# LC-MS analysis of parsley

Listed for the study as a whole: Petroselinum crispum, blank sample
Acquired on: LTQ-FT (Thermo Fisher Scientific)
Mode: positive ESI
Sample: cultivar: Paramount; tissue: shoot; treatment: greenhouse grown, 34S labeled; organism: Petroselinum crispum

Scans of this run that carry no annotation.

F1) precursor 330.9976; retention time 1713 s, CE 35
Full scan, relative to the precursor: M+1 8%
(167.9910 14);(169.0076 19);(215.0943 7);(241.0424 9);(255.0974 7);(272.9200 20);(284.1002 8);(285.2938 11);(286.2018 8);(289.9262 100);(293.9867 9);(295.0856 6);(301.0793 11);(306.2997 6);(312.2573 52);(313.1677 56);(313.8555 8);(321.7711 19)

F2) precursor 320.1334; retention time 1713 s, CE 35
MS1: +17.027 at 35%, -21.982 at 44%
(108.9320 4);(140.0654 17);(140.9890 32);(158.0419 100);(197.0076 12);(199.8458 12);(220.1407 2);(224.1564 6);(236.1565 2);(261.0409 26);(266.0963 4);(267.1126 6);(274.0216 5);(284.0660 10);(301.9991 25);(302.8482 10)

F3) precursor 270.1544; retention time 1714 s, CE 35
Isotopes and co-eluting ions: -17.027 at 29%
(136.0823 17);(148.9859 9);(152.9692 71);(165.9830 13);(167.9670 12);(187.9456 10);(190.0298 15);(211.2078 20);(212.2409 30);(224.1025 45);(225.2236 45);(226.1814 12);(228.1766 11);(229.0923 18);(242.1955 14);(247.9691 8);(252.0522 100);(252.9574 42)

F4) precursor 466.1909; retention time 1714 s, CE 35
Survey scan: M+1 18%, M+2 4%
(181.1195 12);(268.9173 20);(286.0173 30);(290.8273 12);(304.0753 38);(305.2401 12);(308.2570 12);(316.0645 13);(333.3831 13);(364.2689 12);(373.3261 13);(384.8177 11);(395.1855 15);(412.4508 41);(421.3017 24);(422.0842 17);(430.7881 15);(448.1649 100)

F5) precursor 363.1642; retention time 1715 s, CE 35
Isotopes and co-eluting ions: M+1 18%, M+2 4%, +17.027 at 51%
(123.9057 5);(154.1192 7);(164.9907 5);(200.1805 41);(201.2085 50);(228.8120 3);(257.1765 5);(283.0923 5);(302.8842 4);(309.3506 3);(316.9214 8);(319.0964 11);(322.3983 3);(331.0587 5);(333.0246 4);(335.2351 4);(344.9922 100);(346.2848 7)

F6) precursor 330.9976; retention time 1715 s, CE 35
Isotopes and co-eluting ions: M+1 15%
(167.9986 19);(169.0719 15);(176.8836 6);(198.1368 10);(210.1298 6);(213.0657 16);(250.1549 21);(252.8973 27);(254.8823 13);(273.0612 16);(287.1277 7);(289.8527 100);(295.2130 15);(301.0887 5);(312.3470 45);(313.1507 42);(314.0085 6);(321.8919 12)

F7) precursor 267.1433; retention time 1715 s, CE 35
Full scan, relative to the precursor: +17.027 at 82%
(121.1120 5);(133.8380 6);(138.0155 15);(150.8589 6);(153.0780 14);(176.8681 15);(179.0817 12);(183.1510 10);(193.1009 8);(205.0067 8);(207.1369 11);(208.8996 12);(221.1130 22);(231.1913 6);(249.0150 100);(249.9404 14);(251.0677 28);(258.1564 13)

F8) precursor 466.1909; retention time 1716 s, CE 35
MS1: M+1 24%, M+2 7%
(161.0570 23);(180.8700 9);(294.7659 10);(304.0556 50);(318.9964 14);(337.1646 25);(340.2773 13);(343.2884 8);(346.1802 16);(348.0613 13);(377.1906 8);(378.8133 8);(391.2473 8);(394.9928 13);(420.1631 8);(422.0192 29);(436.4015 8);(448.1101 100)

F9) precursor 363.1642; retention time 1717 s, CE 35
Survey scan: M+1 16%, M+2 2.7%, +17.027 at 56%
(113.8577 3);(182.9656 7);(200.0017 22);(201.1960 40);(207.1414 4);(231.1565 10);(241.0730 3);(244.9936 4);(276.9796 3);(285.0229 4);(298.9764 5);(303.3475 4);(317.2856 13);(319.1441 11);(327.0507 9);(343.1070 3);(345.1355 100);(346.3588 6)

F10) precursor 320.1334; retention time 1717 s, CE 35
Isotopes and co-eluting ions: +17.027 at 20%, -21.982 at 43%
(108.9761 3);(129.0113 4);(130.1029 3);(140.0332 13);(140.9602 23);(147.0558 7);(158.0617 100);(180.1567 2);(181.9762 4);(197.0966 5);(199.9943 19);(224.1601 3);(260.9074 20);(265.9557 3);(266.9966 6);(284.1122 7);(302.0496 28);(303.0064 16)

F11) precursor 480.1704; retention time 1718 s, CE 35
(150.1945 16);(151.0312 24);(168.9969 100);(192.9673 19);(205.0477 15);(210.9167 17);(235.0263 50);(246.9776 39);(264.9180 100);(283.1653 28);(294.9049 22);(300.8799 39);(311.9193 18);(318.1442 17);(330.2603 22);(330.9108 36);(436.2952 18);(462.1427 42)

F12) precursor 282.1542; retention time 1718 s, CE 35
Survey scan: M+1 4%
(122.0317 7);(150.1178 16);(152.0668 20);(153.0291 12);(173.8104 14);(199.8375 7);(216.1844 7);(229.0223 65);(236.1348 28);(236.9670 8);(238.1580 7);(245.7722 8);(246.8387 41);(264.0872 100);(264.8263 33);(266.1635 8);(268.1403 9);(273.1664 12)

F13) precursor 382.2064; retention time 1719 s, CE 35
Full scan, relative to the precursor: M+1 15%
(137.9432 11);(167.1653 18);(168.0580 22);(204.1667 11);(221.2134 46);(236.1621 20);(240.2936 10);(254.0113 39);(265.0369 14);(284.1120 9);(293.1937 23);(330.0479 13);(338.0399 18);(346.9225 14);(347.9843 9);(365.0267 100);(368.1273 24);(374.0641 20)

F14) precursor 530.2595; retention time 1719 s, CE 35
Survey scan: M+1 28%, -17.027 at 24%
(165.9866 100);(167.1053 5);(293.0099 4);(399.1502 4);(409.0037 3);(512.0237 14);(513.2892 2)

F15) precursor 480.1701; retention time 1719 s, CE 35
(150.9776 19);(169.0073 87);(192.9224 23);(210.8791 33);(235.0148 64);(247.1363 18);(264.9734 100);(282.9622 50);(295.0426 41);(301.1837 35);(318.1250 48);(320.3427 18);(330.2717 18);(330.8990 51);(348.1459 40);(399.0099 14);(436.3192 36);(462.0716 56)

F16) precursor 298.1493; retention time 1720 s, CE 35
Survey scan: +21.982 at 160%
(100.9773 12);(118.9247 92);(136.0634 19);(151.9536 100);(187.9673 8);(199.1228 6);(237.9764 8);(246.9116 7);(252.2088 28);(253.2708 16);(254.1703 6);(262.3136 14);(263.1042 21);(266.0496 17);(274.1234 5);(280.0852 83);(280.9098 47);(288.7046 17)

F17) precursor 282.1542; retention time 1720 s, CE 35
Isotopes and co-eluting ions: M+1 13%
(121.1133 10);(144.8424 10);(150.0207 14);(169.9242 14);(200.0785 13);(221.9521 9);(224.2405 10);(228.7583 62);(234.0945 7);(236.0737 21);(246.0766 37);(246.9772 25);(250.1350 8);(261.9877 13);(264.2326 100);(265.0321 19);(266.0828 7);(272.9675 14)

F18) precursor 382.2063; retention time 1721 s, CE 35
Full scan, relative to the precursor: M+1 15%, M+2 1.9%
(130.0807 12);(138.0626 50);(168.0977 100);(184.9303 25);(220.8079 65);(235.9157 14);(236.8427 30);(253.2271 16);(254.2329 58);(275.9021 11);(292.1401 17);(294.2951 15);(308.2659 34);(316.3352 12);(344.9114 15);(365.1069 91);(367.8784 13);(371.3058 15)

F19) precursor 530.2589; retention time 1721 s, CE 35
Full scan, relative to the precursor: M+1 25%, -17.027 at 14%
(166.0304 100);(167.0967 4);(206.1347 3);(512.2601 9)

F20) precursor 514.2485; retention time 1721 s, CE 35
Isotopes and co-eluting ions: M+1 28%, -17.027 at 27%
(166.0301 35);(195.2379 16);(213.2037 18);(259.0595 12);(334.1188 15);(337.3560 13);(342.2665 28);(352.0552 78);(361.7642 14);(381.2300 49);(382.2948 57);(399.1673 100);(449.8966 31);(465.6953 18);(469.7528 14);(478.2141 15);(496.1948 64);(497.1344 17)

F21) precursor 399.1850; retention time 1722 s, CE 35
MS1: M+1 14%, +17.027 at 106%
(184.9226 12);(191.0185 9);(237.0025 38);(238.0542 17);(269.0355 8);(272.3130 11);(281.1885 9);(291.0959 10);(322.1031 11);(325.1328 9);(336.1045 8);(337.2405 10);(353.1463 10);(364.2373 8);(370.0688 7);(375.2950 15);(377.2587 14);(381.1629 100)

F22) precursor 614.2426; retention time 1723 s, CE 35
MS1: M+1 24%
(172.8672 12);(203.0417 11);(215.0316 32);(233.0464 36);(250.9849 80);(263.0493 15);(268.9491 54);(305.1753 22);(359.0802 24);(367.3548 9);(377.0416 29);(394.9347 28);(411.6769 9);(412.9398 100);(452.8452 11);(464.2268 14);(595.4565 13);(596.2206 80)

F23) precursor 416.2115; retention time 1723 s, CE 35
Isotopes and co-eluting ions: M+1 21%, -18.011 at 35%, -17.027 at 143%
(163.0439 17);(191.0728 10);(209.0978 100);(254.1422 4);(317.2324 5);(335.2764 5);(353.0167 3);(398.1723 3)

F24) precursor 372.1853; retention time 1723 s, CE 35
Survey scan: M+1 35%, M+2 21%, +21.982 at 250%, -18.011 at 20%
(135.9753 3);(164.1402 7);(164.8955 4);(173.9067 3);(210.1527 100);(251.1070 3);(283.2710 2);(327.3122 3);(328.3987 3);(336.1365 4);(343.7908 4);(353.2596 2);(355.3180 9);(362.7548 3)

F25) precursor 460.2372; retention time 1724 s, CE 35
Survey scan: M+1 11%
(147.9656 9);(166.0502 3);(298.0718 100);(328.0427 2);(442.1077 6)

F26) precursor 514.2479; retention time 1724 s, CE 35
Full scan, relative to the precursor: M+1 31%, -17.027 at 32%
(166.1726 49);(195.0297 15);(284.2672 21);(315.7197 15);(333.0879 16);(334.3640 20);(342.2172 30);(352.0911 65);(381.1563 19);(382.0715 38);(396.1158 36);(399.1098 50);(417.3184 39);(418.1705 15);(448.5051 13);(469.0964 29);(478.2272 28);(496.1874 100)

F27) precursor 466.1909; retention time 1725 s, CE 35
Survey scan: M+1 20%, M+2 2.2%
(202.8740 12);(220.2679 8);(262.2030 19);(264.1271 12);(285.0363 10);(291.0491 15);(300.2108 10);(302.7936 10);(304.9927 14);(320.2097 10);(334.0607 13);(346.9627 14);(349.1932 68);(392.1773 41);(421.1870 10);(431.3122 33);(449.2171 100);(458.2123 15)

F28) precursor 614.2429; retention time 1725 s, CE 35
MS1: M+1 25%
(173.1185 14);(203.0402 28);(215.0214 25);(233.1981 21);(250.9362 100);(258.7209 15);(263.3230 10);(268.9357 39);(280.9485 19);(298.2416 30);(305.0892 39);(323.0620 23);(359.2090 28);(376.9973 45);(394.9824 27);(412.6849 70);(413.3217 40);(596.0639 81)

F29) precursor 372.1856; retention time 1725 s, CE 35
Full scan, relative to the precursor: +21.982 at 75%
(135.9918 4);(153.0451 2);(164.1503 13);(192.1632 2);(210.0429 100);(242.9839 3);(274.9810 3);(282.0381 2);(283.1169 3);(336.3803 4);(354.3411 10)

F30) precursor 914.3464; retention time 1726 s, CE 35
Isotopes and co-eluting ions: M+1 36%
(464.9641 54);(484.3505 67);(503.1235 100);(710.2670 92)
